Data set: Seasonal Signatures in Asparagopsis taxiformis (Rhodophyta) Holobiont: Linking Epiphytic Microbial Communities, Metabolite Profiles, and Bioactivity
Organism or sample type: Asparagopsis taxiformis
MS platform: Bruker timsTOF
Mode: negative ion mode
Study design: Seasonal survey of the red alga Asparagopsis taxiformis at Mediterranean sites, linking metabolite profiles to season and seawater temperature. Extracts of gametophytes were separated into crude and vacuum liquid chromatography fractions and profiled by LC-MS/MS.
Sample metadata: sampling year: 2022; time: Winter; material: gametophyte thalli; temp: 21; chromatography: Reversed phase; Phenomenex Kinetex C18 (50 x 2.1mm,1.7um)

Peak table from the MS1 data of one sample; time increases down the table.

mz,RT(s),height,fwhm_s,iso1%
561.4198,569,1.5e4,8,-
668.4935,569,1.0e4,8,-
777.4828,569,6.9e3,8,-
610.4513,569,5.1e3,8,-
586.4510,569,4.4e3,9,-
658.2778,571,2.6e4,13,29
547.4049,571,2.0e4,13,33
672.2934,571,1.4e4,13,35
1001.3712,571,1.2e4,9,45
559.4041,571,8.6e3,9,-
479.3743,571,6.8e3,8,-
816.5014,571,6.2e3,9,35
572.4361,571,6.0e3,8,-
715.4577,571,5.3e3,11,53
591.4304,573,3.7e4,9,35
242.1766,573,1.5e4,13,-
807.5266,573,5.2e3,6,-
867.5471,573,4.9e3,13,-
765.4832,575,1.5e6,7,42
704.4701,575,7.4e3,13,-
603.4303,575,7.2e3,13,-
333.2802,575,4.9e3,7,-
395.3169,577,6.2e3,7,-
720.2947,577,5.2e3,11,-
791.4988,579,3.7e5,7,46
575.4354,579,3.4e4,7,35
295.2648,581,1.5e5,15,21
624.4673,581,1.5e5,8,42
841.5132,581,5.5e4,9,47
573.4200,581,1.8e4,8,38
953.3718,581,1.0e4,8,-
567.3912,581,9.8e3,11,40
782.3904,581,7.4e3,11,43
157.1237,581,7.2e3,17,-
602.4482,581,5.4e3,8,-
625.5602,581,5.1e3,13,48
600.4669,582,2.8e4,8,37
561.4200,582,2.7e4,8,35
817.5139,582,9.3e3,9,48
509.2618,582,6.1e3,125,46
515.4145,584,1.5e4,6,-
223.0286,584,6.7e3,8,-
369.3016,586,2.0e4,8,24
605.4461,586,6.2e3,9,-
779.4983,588,1.8e4,8,41
616.4625,588,1.4e4,8,-
640.3036,588,1.2e4,17,32
476.2762,588,5.8e3,17,39
676.2782,588,5.4e3,17,33
638.4828,588,5.1e3,8,-
686.3090,590,1.6e5,17,31
700.3247,590,8.8e4,17,30
516.2887,590,1.3e4,19,28
614.4833,590,7.0e3,8,-
496.2829,590,6.0e3,19,30
407.8167,590,5.8e3,7,-
405.0371,590,4.9e3,15,-
556.3014,590,4.5e3,15,-
796.4058,592,5.3e4,7,41
575.4354,592,4.6e4,7,37
658.2779,592,4.2e4,11,29
672.2937,592,2.7e4,11,28
488.2576,592,5.6e3,11,-
283.2646,594,2.4e6,9,19
613.5603,594,6.6e4,9,44
812.4006,594,1.3e4,9,43
757.6569,594,1.1e4,7,55
641.4428,596,9.2e3,7,-
668.4934,596,5.8e3,9,42
383.3533,597,1.1e4,9,25
793.5144,599,2.5e5,7,46
420.8252,599,6.7e3,7,-
309.2805,601,3.1e5,9,22
819.5303,601,3.4e4,8,-
656.4938,601,2.0e4,8,45
619.4228,601,1.3e4,9,40
639.5757,601,8.8e3,8,45
405.2866,601,8.7e3,73,-
821.5354,601,5.7e3,8,-
605.4071,601,5.5e3,13,43
479.3747,601,4.7e3,22,37
682.5089,603,1.5e4,8,42
777.4797,603,1.2e4,8,48
629.4467,603,1.1e4,8,-
993.5798,603,7.8e3,8,-
763.4650,603,6.4e3,8,-
827.4952,605,1.0e5,11,51
813.4803,605,5.0e4,13,50
451.2935,605,1.5e4,119,34
803.4506,605,1.4e4,11,49
767.4756,605,8.5e3,13,-
813.5375,605,7.1e3,9,55
589.4520,605,5.7e3,11,47
716.5149,609,9.9e3,9,48
507.4052,609,7.1e3,6,-
367.3584,609,5.8e3,21,30
831.5042,609,5.8e3,8,-
824.5089,609,5.1e3,6,-
720.2945,610,7.0e3,11,-
328.2863,610,5.1e3,9,-
